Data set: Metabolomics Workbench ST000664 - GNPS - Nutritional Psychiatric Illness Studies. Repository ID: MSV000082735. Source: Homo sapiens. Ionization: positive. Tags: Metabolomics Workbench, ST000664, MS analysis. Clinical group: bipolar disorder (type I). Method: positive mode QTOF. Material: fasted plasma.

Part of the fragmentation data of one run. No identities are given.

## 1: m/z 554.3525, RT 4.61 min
dominant (50-100%) at m/z 217.0177.
major (20-50%) at m/z 554.3514.
minor (5-20%) at m/z 360.3186.
trace (0-5%) at m/z 267.0038 281.0464 355.0670 371.0968 436.3011 436.3217.

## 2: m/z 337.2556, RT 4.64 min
dominant (50-100%) at m/z 279.0945.
major (20-50%) at m/z 59.0631 201.0457.
minor (5-20%) at m/z 126.0873 277.0258.
trace (0-5%) at m/z 173.0566 174.9229 174.9322 238.0906 277.0401.

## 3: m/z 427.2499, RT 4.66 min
dominant (50-100%) at m/z 427.2520.
major (20-50%) at m/z 179.0011.
minor (5-20%) at m/z 164.9853 194.9967 247.0634.
trace (0-5%) at m/z 180.9792 261.0832 263.0585 265.0751 329.1400.

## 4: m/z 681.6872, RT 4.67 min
dominant (50-100%) at m/z 344.3499.
major (20-50%) at m/z 681.6829.
minor (5-20%) at m/z 621.3179.
trace (0-5%) at m/z 59.0631 339.3418 339.3580 496.2631 608.3785 664.4471 664.4691.

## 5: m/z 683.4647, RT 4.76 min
dominant (50-100%) at m/z 683.4640.
minor (5-20%) at m/z 59.0625 623.3172.
trace (0-5%) at m/z 500.4479 511.2009 566.2411 567.2677 622.3055 622.3217 624.4331.

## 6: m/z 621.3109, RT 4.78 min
dominant (50-100%) at m/z 509.1833 621.3060.
major (20-50%) at m/z 453.1219 565.2455.
minor (5-20%) at m/z 223.0522 271.2060 279.1144 335.1771 433.1524.
trace (0-5%) at m/z 397.0596.

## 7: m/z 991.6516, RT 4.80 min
dominant (50-100%) at m/z 991.6652.
major (20-50%) at m/z 621.3093.
minor (5-20%) at m/z 566.2499 622.3312 643.2922.
trace (0-5%) at m/z 59.0634 371.2579 371.3049 371.3525 638.3185.

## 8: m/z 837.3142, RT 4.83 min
dominant (50-100%) at m/z 643.2899 837.3167.
major (20-50%) at m/z 217.0174.
minor (5-20%) at m/z 719.2779.
trace (0-5%) at m/z 217.1041 621.3007.

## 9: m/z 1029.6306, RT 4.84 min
dominant (50-100%) at m/z 643.2881.
major (20-50%) at m/z 622.3130 1029.6257.
minor (5-20%) at m/z 621.3104 639.3355.
trace (0-5%) at m/z 409.3217 565.2437 566.2501 638.3293 661.3131.

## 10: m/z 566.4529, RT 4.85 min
dominant (50-100%) at m/z 566.4480.
major (20-50%) at m/z 510.1891.
minor (5-20%) at m/z 104.1076 223.0522 454.1287.
trace (0-5%) at m/z 224.0551 336.1794 432.3402 453.1241 509.1745.

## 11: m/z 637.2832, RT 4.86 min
dominant (50-100%) at m/z 621.3109.
major (20-50%) at m/z 509.1908 565.2448.
minor (5-20%) at m/z 279.1136 509.1776 509.2145 581.2368.
trace (0-5%) at m/z 223.0446 393.0818 621.2787.

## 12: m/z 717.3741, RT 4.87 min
dominant (50-100%) at m/z 97.0766 717.3767.
major (20-50%) at m/z 184.0696 644.2885.
minor (5-20%) at m/z 338.2661 643.2923 644.3004.
trace (0-5%) at m/z 184.0830 621.3112.

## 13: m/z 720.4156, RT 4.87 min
dominant (50-100%) at m/z 720.4109.
minor (5-20%) at m/z 100.1124 621.3071.
trace (0-5%) at m/z 83.0868 184.0714 185.0752 660.2615 718.1090.

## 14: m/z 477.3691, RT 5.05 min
dominant (50-100%) at m/z 59.0633 477.3672.
minor (5-20%) at m/z 195.0334 417.1556 460.2841.
trace (0-5%) at m/z 89.0619 416.9861 436.2964.

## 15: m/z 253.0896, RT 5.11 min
dominant (50-100%) at m/z 116.9680 195.0364.
major (20-50%) at m/z 59.0631.
minor (5-20%) at m/z 134.9787 253.0919.
trace (0-5%) at m/z 88.9375 114.9525 152.9882.

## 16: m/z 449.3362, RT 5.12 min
dominant (50-100%) at m/z 59.0629 449.3341.
minor (5-20%) at m/z 431.3950 431.4192.
trace (0-5%) at m/z 255.0054 345.0098 368.3292.

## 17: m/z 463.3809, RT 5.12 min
dominant (50-100%) at m/z 445.3727 463.3748.
major (20-50%) at m/z 403.3575 428.2444.
minor (5-20%) at m/z 177.0912 405.2889 427.3522 430.0853 430.1048 446.1107.

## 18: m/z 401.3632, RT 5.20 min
dominant (50-100%) at m/z 59.0635 240.2340 309.3098 343.2959 383.3491 401.3615.
major (20-50%) at m/z 296.9554 340.9728 383.3750 384.3423.

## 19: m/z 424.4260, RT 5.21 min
dominant (50-100%) at m/z 59.0627 424.4265.
minor (5-20%) at m/z 239.1474 407.3376.
trace (0-5%) at m/z 133.0890 149.0179 284.2921 364.1871 389.2777.

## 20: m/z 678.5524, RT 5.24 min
dominant (50-100%) at m/z 678.5490.
major (20-50%) at m/z 184.0736.
minor (5-20%) at m/z 185.0766 186.0772.
trace (0-5%) at m/z 125.0013 187.0814 620.4884 660.5392 675.5217 676.3528.

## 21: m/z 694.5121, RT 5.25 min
dominant (50-100%) at m/z 579.5317 694.5192.
minor (5-20%) at m/z 458.4178 492.4722 664.9822.
trace (0-5%) at m/z 280.2681 474.4714 654.4088 677.4348 677.4691.

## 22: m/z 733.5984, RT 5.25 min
dominant (50-100%) at m/z 675.5416.
major (20-50%) at m/z 184.0734.

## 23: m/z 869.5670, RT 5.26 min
dominant (50-100%) at m/z 675.5419.
major (20-50%) at m/z 184.0740.
minor (5-20%) at m/z 869.5707.
trace (0-5%) at m/z 480.4108 481.4044 657.5225 697.5027 697.5348.

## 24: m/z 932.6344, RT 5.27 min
dominant (50-100%) at m/z 259.1702 915.5942 932.6223.
major (20-50%) at m/z 859.5392 897.5854.
minor (5-20%) at m/z 785.4719 803.4661 841.5169 872.5562 915.6249.

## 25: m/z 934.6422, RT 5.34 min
dominant (50-100%) at m/z 934.6368.
major (20-50%) at m/z 693.3612 749.4236.
minor (5-20%) at m/z 471.2368 527.2988 581.2370 637.2990 675.3510 731.4136 805.4843.

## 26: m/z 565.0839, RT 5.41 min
dominant (50-100%) at m/z 371.0528.
major (20-50%) at m/z 195.0365.
minor (5-20%) at m/z 310.9954 329.0086 565.0807.
trace (0-5%) at m/z 116.9692 268.9554 353.0507 369.8737 414.3394.

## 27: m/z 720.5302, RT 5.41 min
dominant (50-100%) at m/z 720.5297.
minor (5-20%) at m/z 500.4866 518.4913 691.0012.
trace (0-5%) at m/z 184.0718 262.2484 461.7905 650.4243 680.4345 702.5925.

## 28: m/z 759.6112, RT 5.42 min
dominant (50-100%) at m/z 701.5583.
major (20-50%) at m/z 184.0737.

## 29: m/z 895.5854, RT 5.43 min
dominant (50-100%) at m/z 701.5582.
minor (5-20%) at m/z 184.0734 895.5869.
trace (0-5%) at m/z 723.5421.

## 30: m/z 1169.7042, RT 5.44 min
dominant (50-100%) at m/z 975.6598.
major (20-50%) at m/z 253.0890 723.5344.
minor (5-20%) at m/z 195.0384 1169.6927.
trace (0-5%) at m/z 59.0647 724.5458 879.5233 939.6306 1107.3586.

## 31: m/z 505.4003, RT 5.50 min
dominant (50-100%) at m/z 505.3973.
major (20-50%) at m/z 59.0637.
minor (5-20%) at m/z 445.3618.
trace (0-5%) at m/z 167.0733 195.0330 231.1395 417.3751 445.3808 470.3641 470.3988.

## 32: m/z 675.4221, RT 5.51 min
dominant (50-100%) at m/z 675.4192.
major (20-50%) at m/z 184.0734.
trace (0-5%) at m/z 125.0034 657.5248 673.2407.

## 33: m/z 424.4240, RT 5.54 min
dominant (50-100%) at m/z 59.0627.
major (20-50%) at m/z 364.2572 424.4251.
minor (5-20%) at m/z 239.1496 355.2526 364.2080 407.3320.
trace (0-5%) at m/z 162.9470 250.2511 394.2733.

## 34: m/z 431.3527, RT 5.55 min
dominant (50-100%) at m/z 195.0363 237.0830.
major (20-50%) at m/z 167.0705.
minor (5-20%) at m/z 116.9675 151.0743 165.0913 166.0943 167.0978 221.1171 403.3529.

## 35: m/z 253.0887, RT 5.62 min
dominant (50-100%) at m/z 116.9686 195.0372.
major (20-50%) at m/z 59.0635.
minor (5-20%) at m/z 134.9788 253.0903.
trace (0-5%) at m/z 88.9380 114.9517 152.9881.

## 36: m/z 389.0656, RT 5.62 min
dominant (50-100%) at m/z 195.0362.
major (20-50%) at m/z 116.9681 371.0531.
minor (5-20%) at m/z 389.0647.
trace (0-5%) at m/z 134.9785 152.9886 329.0013.

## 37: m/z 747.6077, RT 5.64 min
dominant (50-100%) at m/z 184.0728 689.5602 747.6024.
trace (0-5%) at m/z 124.9985 465.3498 668.4311 687.4012 729.5818 729.6035.

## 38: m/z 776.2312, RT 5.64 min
dominant (50-100%) at m/z 776.2288.
major (20-50%) at m/z 355.0695 371.1000 429.0870 445.1242 717.4399.
minor (5-20%) at m/z 184.0750 281.0539 415.0357 593.4506.

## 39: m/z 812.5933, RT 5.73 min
dominant (50-100%) at m/z 754.5401 812.6032.
major (20-50%) at m/z 184.0734 627.5278.
trace (0-5%) at m/z 341.3009 626.5317 693.4570 752.4815 752.5239 794.6064.

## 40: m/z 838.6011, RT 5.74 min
dominant (50-100%) at m/z 780.5524.
major (20-50%) at m/z 753.5215 838.6051.
minor (5-20%) at m/z 184.0729 578.5226.
trace (0-5%) at m/z 570.4568 577.5122 580.5342 694.4678 821.5638.

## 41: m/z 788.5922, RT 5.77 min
dominant (50-100%) at m/z 730.5329 788.6015.
minor (5-20%) at m/z 184.0722.
trace (0-5%) at m/z 594.4790 771.5460.

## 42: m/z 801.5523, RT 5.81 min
dominant (50-100%) at m/z 801.5621.
major (20-50%) at m/z 219.1740.
minor (5-20%) at m/z 184.0723.
trace (0-5%) at m/z 185.0770 503.3051 682.4407 728.4731 756.5437 756.5635 784.5332.

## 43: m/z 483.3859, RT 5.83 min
dominant (50-100%) at m/z 483.3860.
major (20-50%) at m/z 117.0361.
minor (5-20%) at m/z 199.1133 409.3479.
trace (0-5%) at m/z 99.0239 283.1786 284.1743 409.3636 427.3751 466.3895.

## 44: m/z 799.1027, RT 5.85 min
dominant (50-100%) at m/z 217.0175 411.0431.
major (20-50%) at m/z 605.0606.
minor (5-20%) at m/z 184.0729 587.0627 605.0846.
trace (0-5%) at m/z 780.5695 781.0663.

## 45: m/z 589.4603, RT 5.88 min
dominant (50-100%) at m/z 589.4593.
minor (5-20%) at m/z 59.0625.
trace (0-5%) at m/z 201.0415 426.9997.

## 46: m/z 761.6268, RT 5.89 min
dominant (50-100%) at m/z 703.5730.
major (20-50%) at m/z 184.0733.
minor (5-20%) at m/z 761.6273.
trace (0-5%) at m/z 685.5643.

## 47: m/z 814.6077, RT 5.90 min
dominant (50-100%) at m/z 756.5522.
minor (5-20%) at m/z 184.0732 814.6038.

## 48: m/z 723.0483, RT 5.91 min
dominant (50-100%) at m/z 723.0522.
minor (5-20%) at m/z 502.5005 520.5110 693.5128.
trace (0-5%) at m/z 280.2652 503.5023 521.5065 682.4378 682.4532 693.0170.

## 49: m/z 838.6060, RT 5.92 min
dominant (50-100%) at m/z 780.5522.
minor (5-20%) at m/z 184.0730 838.6073.

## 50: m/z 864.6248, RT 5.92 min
dominant (50-100%) at m/z 806.5679.
major (20-50%) at m/z 864.6204.
minor (5-20%) at m/z 184.0740 846.6101.
trace (0-5%) at m/z 264.2696 520.5076 521.5130 522.5132 604.5388.

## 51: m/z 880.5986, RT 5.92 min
dominant (50-100%) at m/z 603.5331.
minor (5-20%) at m/z 845.6194 863.5733 863.6219 880.5934.
trace (0-5%) at m/z 264.2711 503.4998 520.5052 521.5114 781.5524.

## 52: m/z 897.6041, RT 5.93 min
dominant (50-100%) at m/z 703.5733.
minor (5-20%) at m/z 184.0739 897.6026.

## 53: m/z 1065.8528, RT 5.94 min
dominant (50-100%) at m/z 703.5729 725.5552.
major (20-50%) at m/z 1065.8409.
minor (5-20%) at m/z 184.0723 666.4842.
trace (0-5%) at m/z 542.4798 542.5013 704.5513 714.5613.

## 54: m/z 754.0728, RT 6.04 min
dominant (50-100%) at m/z 184.0752 703.5726 725.5585.
major (20-50%) at m/z 745.4689.
minor (5-20%) at m/z 565.5109 621.5013 666.4817 706.5370 707.5102 754.0740.

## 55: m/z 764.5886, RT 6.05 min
dominant (50-100%) at m/z 706.5355.
major (20-50%) at m/z 623.5031.
minor (5-20%) at m/z 184.0734.
trace (0-5%) at m/z 337.2746 579.5353.

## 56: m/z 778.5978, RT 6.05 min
dominant (50-100%) at m/z 595.4677 719.4572.
major (20-50%) at m/z 184.0736.
minor (5-20%) at m/z 146.9816 185.0758 573.4847 756.5489 757.5494.
trace (0-5%) at m/z 751.5569 752.5928.

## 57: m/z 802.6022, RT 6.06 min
dominant (50-100%) at m/z 744.5530.
minor (5-20%) at m/z 184.0730 619.4712 743.4614.

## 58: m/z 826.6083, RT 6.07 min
dominant (50-100%) at m/z 768.5486.
minor (5-20%) at m/z 184.0734.
trace (0-5%) at m/z 627.5237 767.4532 767.5099 808.5790.

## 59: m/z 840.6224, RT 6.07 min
dominant (50-100%) at m/z 782.5660.
minor (5-20%) at m/z 184.0732 840.6180.

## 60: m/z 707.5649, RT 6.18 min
dominant (50-100%) at m/z 184.0733.
major (20-50%) at m/z 185.0768.
minor (5-20%) at m/z 186.0768.
trace (0-5%) at m/z 125.0004.

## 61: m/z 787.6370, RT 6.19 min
dominant (50-100%) at m/z 729.5883.
major (20-50%) at m/z 184.0733.
minor (5-20%) at m/z 727.5599.
trace (0-5%) at m/z 185.0751 478.3270 550.3194 659.4368 668.4911 728.4744 785.0845.

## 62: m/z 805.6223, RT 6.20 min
dominant (50-100%) at m/z 184.0727.
major (20-50%) at m/z 622.4850 746.4800 782.5755.
minor (5-20%) at m/z 621.4855 745.4756.
trace (0-5%) at m/z 125.1091 645.4760 769.4801 783.5778.

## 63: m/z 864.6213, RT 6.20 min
dominant (50-100%) at m/z 806.5653.
minor (5-20%) at m/z 184.0733 864.6194.

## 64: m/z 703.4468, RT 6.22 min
dominant (50-100%) at m/z 184.0732.
major (20-50%) at m/z 703.4494.
trace (0-5%) at m/z 124.9991 685.5613 701.3092.

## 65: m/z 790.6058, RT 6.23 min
dominant (50-100%) at m/z 732.5513.
minor (5-20%) at m/z 184.0727.
trace (0-5%) at m/z 369.3510 404.3909 756.5603.

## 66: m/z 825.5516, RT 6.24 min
dominant (50-100%) at m/z 825.5417.
minor (5-20%) at m/z 184.0730 478.3245 550.3253 623.5014 767.5653 806.5690 808.5763.
trace (0-5%) at m/z 697.4183 809.5792.

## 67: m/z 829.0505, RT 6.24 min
dominant (50-100%) at m/z 645.4819 769.4720.
major (20-50%) at m/z 646.4845 770.4776 770.5630.
minor (5-20%) at m/z 184.0726 623.4952 771.5773 806.5660 807.5654.

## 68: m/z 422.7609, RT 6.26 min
dominant (50-100%) at m/z 367.1951.
major (20-50%) at m/z 422.7643.
minor (5-20%) at m/z 368.2009 419.2586.
trace (0-5%) at m/z 86.1000 163.0167 231.0726 259.0956 295.1893 405.3302.

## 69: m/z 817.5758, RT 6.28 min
dominant (50-100%) at m/z 759.5705.
minor (5-20%) at m/z 184.0736 758.5678.
trace (0-5%) at m/z 185.0769 783.5721 784.5782.

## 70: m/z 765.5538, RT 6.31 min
dominant (50-100%) at m/z 624.5057.
minor (5-20%) at m/z 580.5353 623.5017.
trace (0-5%) at m/z 184.0741 579.5328.

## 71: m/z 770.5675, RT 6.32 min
dominant (50-100%) at m/z 581.5410 770.5692.
major (20-50%) at m/z 184.0733.
minor (5-20%) at m/z 579.5336 580.5371 753.5558 758.5678 759.5715.
trace (0-5%) at m/z 722.4783 760.5740.

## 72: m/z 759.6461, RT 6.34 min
dominant (50-100%) at m/z 184.0730.
major (20-50%) at m/z 185.0752 757.1353.
minor (5-20%) at m/z 125.0002 184.9625.
trace (0-5%) at m/z 86.0980 184.8503 496.3376 497.3414 576.5042.

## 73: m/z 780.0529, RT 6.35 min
dominant (50-100%) at m/z 758.5676 759.5715 760.5762.
major (20-50%) at m/z 184.0733.
minor (5-20%) at m/z 185.0758 597.4822 721.4772.
trace (0-5%) at m/z 146.9809 575.5045 761.5695.

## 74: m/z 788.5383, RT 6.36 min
dominant (50-100%) at m/z 184.0722 783.5708.
major (20-50%) at m/z 603.5308 758.5679 759.5769 760.5814 782.5723.
minor (5-20%) at m/z 185.0768 759.5494 784.5699.

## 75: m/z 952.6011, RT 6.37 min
dominant (50-100%) at m/z 758.5682.
major (20-50%) at m/z 952.5952.
minor (5-20%) at m/z 184.0737.

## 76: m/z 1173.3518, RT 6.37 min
dominant (50-100%) at m/z 758.5648 782.5696.
major (20-50%) at m/z 780.5484 804.5464 805.5497 806.5627 1173.3412.
minor (5-20%) at m/z 781.5579 783.5663 808.5815.

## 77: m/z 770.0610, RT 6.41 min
dominant (50-100%) at m/z 580.5355 758.5637 759.5680.
major (20-50%) at m/z 184.0727 581.5377.
minor (5-20%) at m/z 579.5323 597.4836 721.4752 722.4783 770.0568.

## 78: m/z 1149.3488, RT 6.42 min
dominant (50-100%) at m/z 758.5654 782.5645.
minor (5-20%) at m/z 184.0724 759.5699 780.5510 781.5511 1149.3383.
trace (0-5%) at m/z 721.4766 760.5692 783.5757.

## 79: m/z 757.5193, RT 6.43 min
dominant (50-100%) at m/z 184.0732.
minor (5-20%) at m/z 185.0764.
trace (0-5%) at m/z 125.0020 502.3299 599.4907 599.5095 740.5211.

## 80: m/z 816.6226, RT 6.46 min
dominant (50-100%) at m/z 758.5668.
minor (5-20%) at m/z 184.0735 816.6180.
trace (0-5%) at m/z 808.5822.

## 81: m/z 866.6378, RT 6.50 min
dominant (50-100%) at m/z 808.5823.
minor (5-20%) at m/z 184.0741 866.6354.

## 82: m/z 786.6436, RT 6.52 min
dominant (50-100%) at m/z 184.0732 185.0762.
major (20-50%) at m/z 186.0779.
minor (5-20%) at m/z 784.0610.
trace (0-5%) at m/z 86.0973 125.0002.

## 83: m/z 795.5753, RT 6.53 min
dominant (50-100%) at m/z 579.5334 784.5834 795.5776.
major (20-50%) at m/z 184.0731.
minor (5-20%) at m/z 623.4982 747.4954 778.5558 785.5853 786.5894 787.5942.

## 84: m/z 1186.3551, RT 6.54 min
dominant (50-100%) at m/z 784.5819.
major (20-50%) at m/z 746.5702 758.5707 780.5486 785.5912 796.5797 806.5662 808.5798 830.5714 1186.3503.

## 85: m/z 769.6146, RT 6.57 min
dominant (50-100%) at m/z 184.0738 580.5362 628.5266.
major (20-50%) at m/z 753.5872 754.5895.
minor (5-20%) at m/z 185.0768 626.5209 731.6050 732.6034 758.5724.

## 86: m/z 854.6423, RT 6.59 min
dominant (50-100%) at m/z 796.5832.
minor (5-20%) at m/z 184.0731 854.6353.

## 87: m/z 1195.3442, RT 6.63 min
dominant (50-100%) at m/z 784.5853 785.5896 1195.3479.
major (20-50%) at m/z 786.5956.
minor (5-20%) at m/z 184.0730 787.5839 796.5821 808.5841 809.5878 810.5980.

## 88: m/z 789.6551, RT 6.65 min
dominant (50-100%) at m/z 731.6050.
major (20-50%) at m/z 184.0729 730.4826.
minor (5-20%) at m/z 606.4954.
trace (0-5%) at m/z 185.0754 186.0777 729.4794 772.5839 784.5869.

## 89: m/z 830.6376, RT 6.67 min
dominant (50-100%) at m/z 772.5841.
minor (5-20%) at m/z 184.0735 647.5013 771.4933.

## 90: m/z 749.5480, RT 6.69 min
dominant (50-100%) at m/z 385.2733 386.2764.
major (20-50%) at m/z 364.2615 365.2644 608.5098.
minor (5-20%) at m/z 509.2845 731.5222.
trace (0-5%) at m/z 184.0748 266.2806 279.2696.

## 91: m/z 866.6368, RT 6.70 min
dominant (50-100%) at m/z 808.5842.
minor (5-20%) at m/z 184.0737 866.6375.

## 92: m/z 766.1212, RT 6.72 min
dominant (50-100%) at m/z 184.0741 625.5162.
trace (0-5%) at m/z 526.3277.

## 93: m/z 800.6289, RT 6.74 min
dominant (50-100%) at m/z 742.5710.
major (20-50%) at m/z 184.0738.
trace (0-5%) at m/z 185.0768 768.5896 772.5732 773.5886.

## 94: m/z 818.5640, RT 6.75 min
dominant (50-100%) at m/z 760.5824.
minor (5-20%) at m/z 184.0741.

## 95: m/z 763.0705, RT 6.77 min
dominant (50-100%) at m/z 184.0748.
major (20-50%) at m/z 185.0777.
minor (5-20%) at m/z 186.0793.
trace (0-5%) at m/z 86.0989 125.0012 760.1408 760.5771.

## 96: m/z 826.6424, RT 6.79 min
dominant (50-100%) at m/z 768.5870.
minor (5-20%) at m/z 184.0742 826.6428.

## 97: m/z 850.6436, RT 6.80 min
dominant (50-100%) at m/z 792.5858.
minor (5-20%) at m/z 184.0750.
trace (0-5%) at m/z 792.6619.

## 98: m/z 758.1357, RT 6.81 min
dominant (50-100%) at m/z 184.0736.
trace (0-5%) at m/z 86.0978 125.0008 185.0766 740.6213.

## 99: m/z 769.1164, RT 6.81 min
dominant (50-100%) at m/z 760.5832.
major (20-50%) at m/z 184.0735.
minor (5-20%) at m/z 761.5861.
trace (0-5%) at m/z 185.0760.

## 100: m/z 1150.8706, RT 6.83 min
dominant (50-100%) at m/z 760.5812 782.5636.
major (20-50%) at m/z 761.5858 1150.8578.
minor (5-20%) at m/z 184.0738 744.5878 746.5888 762.5941 780.5945 783.5644.
